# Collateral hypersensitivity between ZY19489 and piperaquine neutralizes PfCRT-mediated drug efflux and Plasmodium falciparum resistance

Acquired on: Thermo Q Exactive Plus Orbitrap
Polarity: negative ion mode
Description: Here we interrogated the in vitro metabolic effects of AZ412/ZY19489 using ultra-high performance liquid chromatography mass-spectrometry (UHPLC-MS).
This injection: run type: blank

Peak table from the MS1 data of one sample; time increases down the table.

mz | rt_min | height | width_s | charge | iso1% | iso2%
348.256 | 20.72 | 3.4e5 | 8 | 1 | 22 | -
403.239 | 20.72 | 1.8e5 | 9 | - | - | -
405.236 | 20.72 | 5.3e4 | 6 | - | - | -
449.304 | 20.73 | 4.8e5 | 5 | 1 | 27 | -
328.251 | 20.73 | 3.9e5 | 7 | 1 | 19 | -
464.304 | 20.73 | 3.3e5 | 6 | 1 | 26 | -
252.162 | 20.73 | 2.5e5 | 6 | - | - | -
485.281 | 20.73 | 1.5e5 | 5 | - | - | -
440.259 | 20.73 | 1.5e5 | 5 | - | - | -
331.242 | 20.73 | 1.3e5 | 8 | - | - | -
394.275 | 20.73 | 8.8e4 | 9 | - | - | -
430.302 | 20.73 | 8.3e4 | 13 | - | - | -
470.370 | 20.73 | 7.4e4 | 12 | - | - | -
309.256 | 20.73 | 6.8e4 | 5 | - | - | -
426.324 | 20.73 | 6.2e4 | 4 | - | - | -
384.289 | 20.73 | 6.1e4 | 5 | - | - | -
418.293 | 20.73 | 5.7e4 | 4 | - | - | -
496.414 | 20.73 | 5.4e4 | 9 | - | - | -
518.444 | 20.73 | 5.0e4 | 5 | - | - | -
279.165 | 20.73 | 4.4e5 | 4 | 1 | 14 | -
383.293 | 20.73 | 3.5e5 | 27 | 1 | 24 | -
415.356 | 20.73 | 3.4e5 | 6 | 1 | 25 | -
390.291 | 20.73 | 2.1e5 | 5 | - | - | -
363.267 | 20.73 | 2.0e5 | 8 | 1 | 22 | -
362.248 | 20.73 | 1.3e5 | 6 | - | - | -
450.288 | 20.73 | 1.2e5 | 21 | - | - | -
388.228 | 20.73 | 9.4e4 | 6 | - | - | -
390.250 | 20.73 | 7.7e4 | 5 | - | - | -
400.320 | 20.73 | 6.6e4 | 6 | - | - | -
496.341 | 20.73 | 6.3e4 | 36 | - | - | -
442.331 | 20.73 | 6.2e4 | 13 | - | - | -
555.532 | 20.73 | 5.9e4 | 9 | - | - | -
472.414 | 20.73 | 5.8e4 | 16 | - | - | -
372.233 | 20.73 | 5.6e4 | 6 | - | - | -
473.325 | 20.73 | 5.3e4 | 6 | - | - | -
406.239 | 20.73 | 5.2e4 | 5 | - | - | -
475.296 | 20.73 | 4.9e4 | 16 | - | - | -
354.314 | 20.74 | 1.3e5 | 5 | - | - | -
375.250 | 20.74 | 8.5e4 | 7 | - | - | -
272.224 | 20.74 | 6.9e4 | 5 | - | - | -
399.244 | 20.74 | 5.6e4 | 5 | - | - | -
392.288 | 20.74 | 5.4e4 | 4 | - | - | -
264.198 | 20.75 | 3.1e5 | 12 | 1 | 20 | -
445.309 | 20.75 | 1.2e5 | 11 | - | - | -
437.377 | 20.75 | 5.0e4 | 3 | - | - | -
430.283 | 20.76 | 2.4e5 | 6 | 1 | 25 | -
376.251 | 20.76 | 8.0e4 | 22 | - | - | -
377.268 | 20.76 | 6.5e4 | 4 | - | - | -
306.245 | 20.76 | 6.5e4 | 15 | - | - | -
451.392 | 20.76 | 6.4e4 | 6 | - | - | -
373.272 | 20.77 | 4.1e5 | 7 | 1 | 19 | -
325.288 | 20.77 | 2.5e5 | 5 | 1 | 20 | -
390.267 | 20.77 | 1.5e5 | 8 | - | - | -
307.240 | 20.77 | 8.9e4 | 7 | - | - | -
509.434 | 20.77 | 7.8e4 | 19 | - | - | -
372.256 | 20.77 | 5.7e4 | 4 | - | - | -
386.307 | 20.77 | 5.0e4 | 4 | - | - | -
444.346 | 20.77 | 4.9e4 | 10 | - | - | -
547.360 | 20.78 | 2.1e5 | 8 | - | - | -
531.457 | 20.78 | 1.7e5 | 9 | 1 | 31 | -
432.386 | 20.78 | 1.3e5 | 15 | 1 | 36 | -
546.364 | 20.78 | 1.0e5 | 8 | - | - | -
317.214 | 20.78 | 5.8e4 | 4 | - | - | -
452.340 | 20.78 | 5.2e4 | 26 | - | - | -
374.248 | 20.78 | 4.8e4 | 16 | - | - | -
414.288 | 20.79 | 1.4e5 | 26 | - | - | -
461.317 | 20.79 | 1.4e5 | 31 | - | - | -
420.296 | 20.79 | 9.4e4 | 11 | - | - | -
487.358 | 20.79 | 8.1e4 | 10 | - | - | -
410.366 | 20.79 | 6.4e4 | 10 | - | - | -
349.228 | 20.79 | 6.2e4 | 4 | - | - | -
434.292 | 20.79 | 5.1e4 | 6 | - | - | -
357.241 | 20.80 | 3.5e5 | 6 | 1 | 18 | -
360.277 | 20.80 | 6.1e4 | 4 | - | - | -
287.235 | 20.80 | 5.0e4 | 4 | - | - | -
314.235 | 20.80 | 4.9e4 | 8 | - | - | -
387.250 | 20.81 | 1.1e5 | 5 | 1 | 41 | -
475.394 | 20.81 | 9.3e4 | 10 | - | - | -
401.283 | 20.81 | 7.0e4 | 29 | - | - | -
361.272 | 20.81 | 6.7e4 | 11 | - | - | -
497.398 | 20.81 | 5.1e4 | 7 | - | - | -
379.262 | 20.82 | 2.0e5 | 6 | - | - | -
439.283 | 20.82 | 1.5e5 | 6 | - | - | -
480.455 | 20.82 | 1.3e5 | 13 | - | - | -
398.312 | 20.82 | 1.3e5 | 13 | - | - | -
431.306 | 20.82 | 1.1e5 | 18 | - | - | -
417.335 | 20.82 | 5.6e4 | 16 | - | - | -
258.208 | 20.83 | 4.3e5 | 5 | 1 | 15 | -
411.361 | 20.83 | 1.7e5 | 8 | 1 | 27 | -
309.220 | 20.83 | 1.7e5 | 5 | - | - | -
267.234 | 20.83 | 1.1e5 | 10 | - | - | -
470.362 | 20.83 | 1.1e5 | 15 | - | - | -
364.234 | 20.83 | 1.1e5 | 5 | - | - | -
428.351 | 20.83 | 8.6e4 | 13 | - | - | -
507.346 | 20.83 | 8.3e4 | 48 | - | - | -
375.261 | 20.83 | 6.3e4 | 12 | - | - | -
582.524 | 20.83 | 6.2e4 | 17 | - | - | -
350.283 | 20.83 | 5.7e4 | 4 | - | - | -
406.346 | 20.83 | 5.5e4 | 5 | - | - | -
473.361 | 20.83 | 5.4e4 | 56 | - | - | -
363.238 | 20.83 | 5.3e4 | 4 | - | - | -
410.304 | 20.83 | 4.9e4 | 3 | - | - | -
476.322 | 20.84 | 4.8e5 | 5 | - | - | -
353.202 | 20.84 | 2.4e5 | 5 | - | - | -
432.315 | 20.84 | 2.4e5 | 5 | - | - | -
451.356 | 20.84 | 2.2e5 | 9 | 1 | 28 | -
466.367 | 20.84 | 2.0e5 | 5 | 1 | 26 | -
293.188 | 20.84 | 1.5e5 | 5 | - | - | -
251.250 | 20.84 | 9.3e4 | 5 | - | - | -
743.594 | 20.84 | 5.9e4 | 2 | - | - | -
285.256 | 20.84 | 5.9e4 | 8 | - | - | -
372.292 | 20.84 | 5.6e4 | 4 | - | - | -
548.320 | 20.84 | 5.4e4 | 2 | - | - | -
345.197 | 20.84 | 5.3e4 | 3 | - | - | -
421.382 | 20.85 | 2.7e5 | 15 | 1 | 28 | -
505.310 | 20.85 | 6.4e4 | 3 | - | - | -
379.251 | 20.85 | 5.3e4 | 2 | - | - | -
269.261 | 20.85 | 5.3e4 | 3 | - | - | -
430.330 | 20.86 | 2.4e5 | 10 | 1 | 22 | -
459.302 | 20.86 | 1.6e5 | 16 | - | - | -
414.316 | 20.86 | 1.6e5 | 8 | - | - | -
379.298 | 20.86 | 1.5e5 | 19 | - | - | -
467.281 | 20.86 | 1.3e5 | 5 | - | - | -
415.275 | 20.86 | 7.6e4 | 6 | - | - | -
359.249 | 20.86 | 5.1e4 | 4 | - | - | -
413.377 | 20.87 | 4.2e5 | 9 | 1 | 26 | -
485.281 | 20.87 | 3.2e5 | 5 | 1 | 41 | 30
447.309 | 20.87 | 1.4e5 | 11 | - | - | -
479.351 | 20.87 | 9.4e4 | 29 | - | - | -
416.314 | 20.87 | 7.5e4 | 13 | - | - | -
521.362 | 20.87 | 6.1e4 | 66 | - | - | -
377.327 | 20.87 | 5.7e4 | 9 | - | - | -
290.225 | 20.87 | 5.7e4 | 4 | - | - | -
372.233 | 20.87 | 5.5e4 | 6 | - | - | -
354.267 | 20.88 | 4.6e5 | 10 | 1 | 22 | -
269.213 | 20.88 | 2.0e5 | 5 | - | - | -
380.282 | 20.88 | 1.8e5 | 15 | - | - | -
319.229 | 20.88 | 9.7e4 | 8 | - | - | -
419.273 | 20.88 | 8.4e4 | 5 | - | - | -
375.280 | 20.88 | 6.9e4 | 15 | - | - | -
455.351 | 20.89 | 3.1e5 | 28 | 1 | 30 | -
473.398 | 20.89 | 1.6e5 | 15 | 1 | 29 | -
440.259 | 20.89 | 1.5e5 | 6 | 1 | 33 | 38
449.353 | 20.89 | 1.1e5 | 6 | - | - | -
363.244 | 20.89 | 7.8e4 | 6 | - | - | -
428.259 | 20.89 | 7.1e4 | 5 | - | - | -
446.318 | 20.89 | 6.8e4 | 6 | - | - | -
418.277 | 20.89 | 6.8e4 | 2 | - | - | -
465.307 | 20.89 | 6.6e4 | 9 | - | - | -
356.238 | 20.89 | 6.5e4 | 4 | - | - | -
320.261 | 20.89 | 5.0e4 | 4 | - | - | -
475.264 | 20.90 | 2.3e5 | 4 | 1 | 24 | -
403.298 | 20.90 | 2.2e5 | 10 | 1 | 25 | -
554.529 | 20.90 | 1.5e5 | 6 | 1 | 38 | -
335.212 | 20.90 | 7.4e4 | 10 | - | - | -
452.304 | 20.90 | 6.7e4 | 6 | - | - | -
448.308 | 20.90 | 6.5e4 | 5 | - | - | -
398.283 | 20.90 | 5.6e4 | 3 | - | - | -
519.346 | 20.90 | 5.0e4 | 43 | - | - | -
346.242 | 20.91 | 3.1e5 | 5 | 1 | 14 | -
392.246 | 20.91 | 2.0e5 | 6 | - | - | -
382.298 | 20.91 | 1.3e5 | 7 | - | - | -
457.286 | 20.91 | 1.2e5 | 13 | - | - | -
568.508 | 20.91 | 6.9e4 | 11 | - | - | -
474.349 | 20.91 | 5.9e4 | 13 | - | - | -
389.253 | 20.92 | 3.2e5 | 5 | - | - | -
481.330 | 20.92 | 3.0e5 | 7 | 1 | 27 | -
334.288 | 20.92 | 1.7e5 | 6 | - | - | -
397.228 | 20.92 | 1.4e5 | 4 | - | - | -
390.340 | 20.92 | 1.1e5 | 5 | - | - | -
658.594 | 20.92 | 1.1e5 | 8 | 1 | 44 | -
276.198 | 20.92 | 9.2e4 | 5 | - | - | -
373.309 | 20.92 | 7.6e4 | 5 | - | - | -
366.228 | 20.92 | 7.3e4 | 4 | - | - | -
498.393 | 20.92 | 7.1e4 | 27 | - | - | -
380.213 | 20.92 | 6.4e4 | 4 | - | - | -
370.265 | 20.92 | 4.9e4 | 4 | - | - | -
433.358 | 20.93 | 1.2e5 | 6 | - | - | -
360.220 | 20.93 | 1.0e5 | 9 | - | - | -
444.346 | 20.93 | 9.7e4 | 8 | - | - | -
474.264 | 20.93 | 7.2e4 | 6 | - | - | -
255.198 | 20.93 | 6.8e4 | 5 | - | - | -
402.267 | 20.93 | 6.6e4 | 6 | - | - | -
653.525 | 20.93 | 6.0e4 | 2 | - | - | -
391.335 | 20.93 | 5.7e4 | 5 | - | - | -
508.414 | 20.93 | 4.9e4 | 17 | - | - | -
404.271 | 20.94 | 4.4e5 | 5 | 1 | 18 | 30
407.330 | 20.94 | 3.7e5 | 18 | 1 | 30 | -
469.330 | 20.94 | 2.3e5 | 21 | 1 | 26 | -
445.310 | 20.94 | 2.3e5 | 6 | - | - | -
456.346 | 20.94 | 1.2e5 | 8 | - | - | -
510.429 | 20.94 | 9.8e4 | 13 | - | - | -
441.291 | 20.94 | 7.1e4 | 30 | - | - | -
312.256 | 20.94 | 6.9e4 | 5 | - | - | -
270.228 | 20.94 | 5.3e4 | 5 | - | - | -
414.299 | 20.95 | 2.5e5 | 5 | 1 | 21 | -
443.306 | 20.95 | 2.0e5 | 11 | - | - | -
324.256 | 20.95 | 1.6e5 | 8 | - | - | -
313.240 | 20.95 | 1.3e5 | 6 | - | - | -
272.167 | 20.95 | 8.9e4 | 4 | - | - | -
538.424 | 20.95 | 5.5e4 | 7 | - | - | -
610.592 | 20.96 | 8.6e4 | 13 | - | - | -
447.302 | 20.96 | 5.0e4 | 22 | - | - | -
445.286 | 20.96 | 4.8e4 | 15 | - | - | -
458.318 | 20.97 | 1.5e5 | 10 | - | - | -
789.552 | 20.97 | 1.4e5 | 55 | - | - | -
863.569 | 20.97 | 1.2e5 | 66 | 1 | 56 | -
542.456 | 20.97 | 1.2e5 | 56 | 1 | 34 | -
430.311 | 20.97 | 6.5e4 | 10 | - | - | -
467.387 | 20.97 | 5.3e4 | 6 | - | - | -
336.256 | 20.98 | 3.2e5 | 6 | 1 | 22 | -
342.267 | 20.98 | 2.6e5 | 8 | 1 | 22 | -
482.362 | 20.98 | 2.2e5 | 9 | 1 | 29 | -
263.214 | 20.98 | 1.9e5 | 5 | - | - | -
652.541 | 20.98 | 1.2e5 | 5 | - | - | -
528.477 | 20.98 | 1.0e5 | 21 | - | - | -
432.315 | 20.98 | 7.9e4 | 4 | - | - | -
441.255 | 20.98 | 7.2e4 | 4 | - | - | -
438.336 | 20.98 | 6.6e4 | 8 | - | - | -
458.351 | 20.98 | 5.6e4 | 8 | - | - | -
377.259 | 20.98 | 5.6e4 | 16 | - | - | -
478.321 | 20.98 | 5.6e4 | 3 | - | - | -
284.237 | 20.98 | 5.6e4 | 6 | - | - | -
306.209 | 20.98 | 5.2e4 | 5 | - | - | -
359.249 | 20.98 | 5.0e4 | 5 | - | - | -
336.220 | 20.99 | 5.3e4 | 5 | - | - | -
554.456 | 20.99 | 5.2e4 | 8 | - | - | -
330.209 | 20.99 | 5.1e4 | 6 | - | - | -
250.146 | 21.00 | 3.1e5 | 5 | 1 | 17 | -
454.356 | 21.00 | 2.5e5 | 10 | 1 | 26 | -
405.291 | 21.00 | 1.7e5 | 6 | - | - | -
275.167 | 21.00 | 1.7e5 | 5 | - | - | -
410.366 | 21.00 | 8.8e4 | 5 | - | - | -
467.281 | 21.00 | 6.6e4 | 3 | - | - | -
689.499 | 21.00 | 5.8e4 | 86 | - | - | -
403.281 | 21.00 | 5.3e4 | 2 | - | - | -
655.541 | 21.00 | 5.0e4 | 2 | - | - | -
407.288 | 21.00 | 4.8e4 | 3 | - | - | -
388.269 | 21.01 | 3.8e5 | 5 | 1 | 17 | 36
344.261 | 21.01 | 3.5e5 | 5 | 1 | 15 | 89
365.244 | 21.01 | 2.2e5 | 5 | 1 | 20 | -
567.487 | 21.01 | 2.1e5 | 4 | 1 | 38 | -
319.217 | 21.01 | 1.6e5 | 5 | - | - | -
377.283 | 21.01 | 1.3e5 | 12 | - | - | -
314.271 | 21.01 | 6.7e4 | 8 | - | - | -
568.472 | 21.01 | 6.4e4 | 7 | - | - | -
321.214 | 21.01 | 5.6e4 | 4 | - | - | -
356.282 | 21.01 | 5.3e4 | 4 | - | - | -
276.162 | 21.01 | 4.9e4 | 4 | - | - | -
517.441 | 21.02 | 4.6e5 | 9 | 1 | 30 | -
379.229 | 21.02 | 2.6e5 | 5 | - | - | -
376.324 | 21.02 | 2.4e5 | 7 | 1 | 26 | -
516.445 | 21.02 | 1.2e5 | 9 | - | - | -
369.314 | 21.02 | 1.1e5 | 8 | - | - | -
333.209 | 21.02 | 1.0e5 | 6 | - | - | -
561.448 | 21.02 | 9.4e4 | 9 | - | - | -
362.272 | 21.02 | 8.9e4 | 8 | - | - | -
550.461 | 21.02 | 8.4e4 | 8 | - | - | -
512.409 | 21.02 | 7.8e4 | 18 | - | - | -
637.530 | 21.02 | 5.9e4 | 4 | - | - | -
389.260 | 21.03 | 3.2e5 | 6 | 1 | 22 | -
613.519 | 21.03 | 1.5e5 | 4 | 1 | 29 | 35
305.213 | 21.03 | 1.2e5 | 10 | - | - | -
551.411 | 21.03 | 9.4e4 | 10 | - | - | -
496.414 | 21.03 | 5.0e4 | 11 | - | - | -
788.548 | 21.04 | 2.7e5 | 73 | - | - | -
417.291 | 21.04 | 9.1e4 | 11 | - | - | -
283.250 | 21.04 | 7.8e4 | 4 | - | - | -
295.229 | 21.04 | 7.3e4 | 18 | - | - | -
410.257 | 21.04 | 7.2e4 | 6 | - | - | -
488.328 | 21.04 | 4.9e4 | 4 | - | - | -
278.177 | 21.04 | 4.8e4 | 6 | - | - | -
269.213 | 21.05 | 2.4e5 | 5 | - | - | -
323.191 | 21.05 | 1.5e5 | 5 | - | - | -
262.182 | 21.05 | 1.2e5 | 8 | - | - | -
492.383 | 21.05 | 8.4e4 | 12 | - | - | -
430.283 | 21.05 | 7.4e4 | 9 | - | - | -
433.322 | 21.05 | 7.1e4 | 22 | - | - | -
537.428 | 21.05 | 6.3e4 | 16 | - | - | -
440.315 | 21.05 | 5.9e4 | 7 | - | - | -
437.281 | 21.05 | 5.1e4 | 5 | - | - | -
406.239 | 21.05 | 4.8e4 | 4 | - | - | -
413.340 | 21.06 | 3.8e5 | 7 | 1 | 25 | -
376.264 | 21.06 | 2.9e5 | 5 | 1 | 23 | -
429.372 | 21.06 | 2.5e5 | 5 | 1 | 28 | -
429.291 | 21.06 | 7.1e4 | 18 | - | - | -
420.303 | 21.06 | 6.0e4 | 4 | - | - | -
540.476 | 21.06 | 5.2e4 | 16 | - | - | -
475.296 | 21.06 | 5.0e4 | 35 | - | - | -
512.445 | 21.07 | 3.9e5 | 10 | 1 | 30 | -
459.338 | 21.07 | 1.7e5 | 6 | 1 | 32 | 26
326.272 | 21.07 | 1.5e5 | 9 | - | - | -
365.248 | 21.07 | 1.4e5 | 7 | 1 | 23 | 60
257.213 | 21.07 | 9.8e4 | 8 | - | - | -
375.277 | 21.07 | 7.7e4 | 8 | - | - | -
517.367 | 21.07 | 6.9e4 | 14 | - | - | -
364.288 | 21.07 | 6.6e4 | 8 | - | - | -
486.357 | 21.07 | 5.9e4 | 8 | - | - | -
533.362 | 21.07 | 5.8e4 | 70 | - | - | -
455.330 | 21.07 | 4.9e4 | 5 | - | - | -
299.235 | 21.08 | 3.3e5 | 6 | 1 | 15 | -
499.377 | 21.08 | 2.3e5 | 6 | 1 | 28 | -
417.299 | 21.08 | 1.1e5 | 8 | - | - | -
330.222 | 21.08 | 7.7e4 | 7 | - | - | -
393.255 | 21.08 | 6.7e4 | 5 | - | - | -
459.233 | 21.08 | 6.7e4 | 4 | - | - | -
396.297 | 21.08 | 6.4e4 | 9 | - | - | -
385.229 | 21.08 | 6.4e4 | 4 | - | - | -
502.417 | 21.08 | 5.9e4 | 11 | - | - | -
475.320 | 21.08 | 5.6e4 | 23 | - | - | -
526.461 | 21.09 | 4.5e5 | 11 | 1 | 37 | -
431.343 | 21.09 | 2.8e5 | 7 | 1 | 25 | 30
475.333 | 21.09 | 1.4e5 | 5 | - | - | -
418.371 | 21.09 | 1.4e5 | 7 | 1 | 29 | -
290.214 | 21.09 | 1.1e5 | 6 | - | - | -
463.333 | 21.09 | 8.4e4 | 9 | - | - | -
391.335 | 21.09 | 7.9e4 | 7 | - | - | -
276.198 | 21.09 | 7.0e4 | 7 | - | - | -
509.434 | 21.09 | 6.4e4 | 22 | - | - | -
403.335 | 21.09 | 6.3e4 | 10 | - | - | -
297.256 | 21.10 | 8.9e4 | 5 | - | - | -
440.259 | 21.10 | 8.3e4 | 6 | - | - | -
412.292 | 21.10 | 7.0e4 | 7 | - | - | -
454.331 | 21.10 | 6.6e4 | 11 | - | - | -
376.234 | 21.11 | 4.9e4 | 3 | - | - | -
344.282 | 21.12 | 1.3e5 | 6 | - | - | -
510.419 | 21.12 | 9.8e4 | 7 | - | - | -
461.325 | 21.12 | 9.6e4 | 8 | - | - | -
421.286 | 21.12 | 8.8e4 | 5 | - | - | -
420.278 | 21.12 | 6.6e4 | 15 | - | - | -
445.330 | 21.12 | 5.6e4 | 7 | - | - | -
295.204 | 21.12 | 4.8e4 | 5 | - | - | -
343.298 | 21.13 | 3.8e5 | 5 | 1 | 21 | -
400.364 | 21.13 | 1.2e5 | 11 | - | - | -
335.191 | 21.13 | 1.1e5 | 5 | - | - | -
376.272 | 21.13 | 1.0e5 | 7 | - | - | -
386.272 | 21.13 | 1.0e5 | 5 | - | - | -
416.304 | 21.13 | 9.5e4 | 7 | - | - | -
414.336 | 21.13 | 8.8e4 | 8 | - | - | -
291.198 | 21.13 | 6.9e4 | 5 | - | - | -
422.341 | 21.14 | 7.0e4 | 33 | - | - | -
552.477 | 21.14 | 6.8e4 | 12 | - | - | -
299.214 | 21.14 | 6.0e4 | 5 | - | - | -
508.377 | 21.14 | 5.0e4 | 39 | - | - | -
447.338 | 21.15 | 2.3e5 | 9 | 1 | 25 | 25
464.352 | 21.15 | 6.7e4 | 15 | - | - | -
324.256 | 21.15 | 5.3e4 | 10 | - | - | -
399.361 | 21.16 | 4.6e5 | 11 | - | - | -
461.379 | 21.16 | 1.3e5 | 8 | - | - | -
261.189 | 21.16 | 1.1e5 | 5 | - | - | -
320.201 | 21.16 | 1.1e5 | 6 | - | - | -
465.408 | 21.16 | 8.8e4 | 7 | - | - | -
281.175 | 21.16 | 8.5e4 | 4 | - | - | -
496.377 | 21.16 | 7.7e4 | 8 | - | - | -
305.196 | 21.16 | 6.7e4 | 4 | - | - | -
484.403 | 21.16 | 6.0e4 | 3 | - | - | -
442.367 | 21.16 | 5.4e4 | 24 | - | - | -
472.334 | 21.16 | 4.8e4 | 5 | - | - | -
425.341 | 21.17 | 4.2e5 | 10 | 1 | 26 | -
271.229 | 21.17 | 1.9e5 | 5 | - | - | -
330.230 | 21.17 | 1.8e5 | 7 | - | - | -
448.309 | 21.17 | 1.2e5 | 6 | - | - | -
339.303 | 21.17 | 8.6e4 | 29 | - | - | -
433.217 | 21.17 | 7.1e4 | 8 | - | - | -
469.439 | 21.17 | 6.1e4 | 10 | - | - | -
372.277 | 21.17 | 5.6e4 | 4 | - | - | -
482.334 | 21.17 | 5.3e4 | 12 | - | - | -
465.335 | 21.18 | 4.3e5 | 8 | 1 | 27 | -
341.282 | 21.18 | 1.1e5 | 10 | - | - | -
500.409 | 21.18 | 9.6e4 | 6 | - | - | -
487.358 | 21.18 | 9.0e4 | 9 | - | - | -
323.235 | 21.18 | 3.3e5 | 5 | 1 | 19 | -
377.259 | 21.18 | 2.7e5 | 6 | - | - | -
467.387 | 21.18 | 1.5e5 | 10 | 1 | 34 | -
452.304 | 21.18 | 9.7e4 | 8 | - | - | -
476.365 | 21.18 | 8.8e4 | 5 | - | - | -
379.255 | 21.18 | 8.1e4 | 9 | - | - | -
359.212 | 21.18 | 7.6e4 | 5 | - | - | -
568.472 | 21.18 | 6.1e4 | 7 | - | - | -
406.225 | 21.18 | 5.3e4 | 3 | - | - | -
428.259 | 21.20 | 6.0e4 | 6 | - | - | -
373.264 | 21.21 | 4.7e5 | 6 | 1 | 21 | 30
474.398 | 21.21 | 2.3e5 | 5 | - | - | -
457.367 | 21.21 | 1.9e5 | 39 | 1 | 25 | -
519.401 | 21.21 | 1.7e5 | 6 | 1 | 29 | -
509.364 | 21.21 | 1.6e5 | 6 | 1 | 30 | -
457.359 | 21.21 | 1.2e5 | 6 | 1 | 46 | -
344.261 | 21.21 | 1.2e5 | 5 | - | - | -
387.325 | 21.21 | 1.1e5 | 6 | - | - | -
433.358 | 21.21 | 1.1e5 | 7 | - | - | -
367.218 | 21.21 | 8.8e4 | 5 | - | - | -
379.229 | 21.21 | 7.2e4 | 5 | - | - | -
493.403 | 21.21 | 5.9e4 | 20 | - | - | -
501.393 | 21.21 | 5.4e4 | 11 | - | - | -
540.403 | 21.21 | 5.4e4 | 13 | - | - | -
389.266 | 21.22 | 3.4e5 | 5 | 1 | 22 | -
388.269 | 21.22 | 1.5e5 | 5 | - | - | -
435.325 | 21.22 | 8.8e4 | 75 | - | - | -
518.404 | 21.22 | 7.6e4 | 5 | - | - | -
421.382 | 21.22 | 5.1e4 | 5 | - | - | -
